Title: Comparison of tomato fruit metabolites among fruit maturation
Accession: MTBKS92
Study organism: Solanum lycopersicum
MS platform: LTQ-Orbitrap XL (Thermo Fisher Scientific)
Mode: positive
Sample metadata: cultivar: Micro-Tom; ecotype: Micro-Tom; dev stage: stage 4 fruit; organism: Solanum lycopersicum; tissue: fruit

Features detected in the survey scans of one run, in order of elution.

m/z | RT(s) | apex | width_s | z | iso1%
1216.632 | 1615 | 2.0e5 | 12 | 1 | 62
582.276 | 1615 | 1.0e5 | 14 | 1 | 27
1049.553 | 1615 | 3.5e4 | 14 | 1 | 67
887.500 | 1617 | 2.5e5 | 10 | 1 | 45
826.370 | 1617 | 4.4e4 | 12 | - | -
131.289 | 1617 | 3.9e4 | 10 | - | -
235.175 | 1623 | 4.0e4 | 30 | - | -
823.340 | 1627 | 1.7e5 | 16 | 1 | 52
740.458 | 1627 | 8.4e4 | 12 | 1 | 56
661.287 | 1627 | 5.7e4 | 16 | 1 | 38
805.329 | 1627 | 4.9e4 | 18 | - | -
844.381 | 1631 | 5.8e4 | 12 | 1 | 39
376.233 | 1633 | 3.6e4 | 153 | - | -
295.102 | 1635 | 9.9e4 | 14 | - | -
457.155 | 1635 | 8.9e4 | 16 | 1 | 24
430.368 | 1635 | 6.3e4 | 14 | 1 | 28
443.762 | 1635 | 3.4e4 | 10 | - | -
547.317 | 1636 | 4.0e4 | 10 | 2 | 44
1103.703 | 1642 | 5.0e4 | 95 | 1 | 29
235.176 | 1642 | 4.0e4 | 12 | - | -
510.327 | 1644 | 1.1e5 | 16 | 1 | 20
596.328 | 1654 | 1.5e5 | 12 | 1 | 29
1302.596 | 1654 | 5.2e4 | 12 | 1 | 72
275.201 | 1654 | 3.6e4 | 14 | - | -
523.254 | 1656 | 4.6e4 | 14 | - | -
558.291 | 1656 | 4.2e4 | 12 | - | -
541.264 | 1656 | 4.2e4 | 12 | - | -
594.400 | 1658 | 8.2e4 | 20 | 1 | 41
775.448 | 1664 | 2.3e5 | 10 | 1 | 40
607.265 | 1664 | 2.2e5 | 142 | 1 | 34
1079.564 | 1664 | 3.4e4 | 12 | 1 | 61
542.259 | 1668 | 9.2e4 | 14 | 1 | 32
1120.729 | 1670 | 5.4e4 | 127 | - | -
364.233 | 1670 | 3.8e4 | 180 | - | -
1084.590 | 1673 | 6.6e4 | 11 | 1 | 68
1067.564 | 1673 | 3.9e4 | 11 | 1 | 62
790.459 | 1675 | 7.0e4 | 11 | 1 | 37
1123.678 | 1677 | 6.9e4 | 268 | - | -
198.849 | 1682 | 3.8e4 | 30 | - | -
273.069 | 1685 | 1.4e5 | 19 | - | -
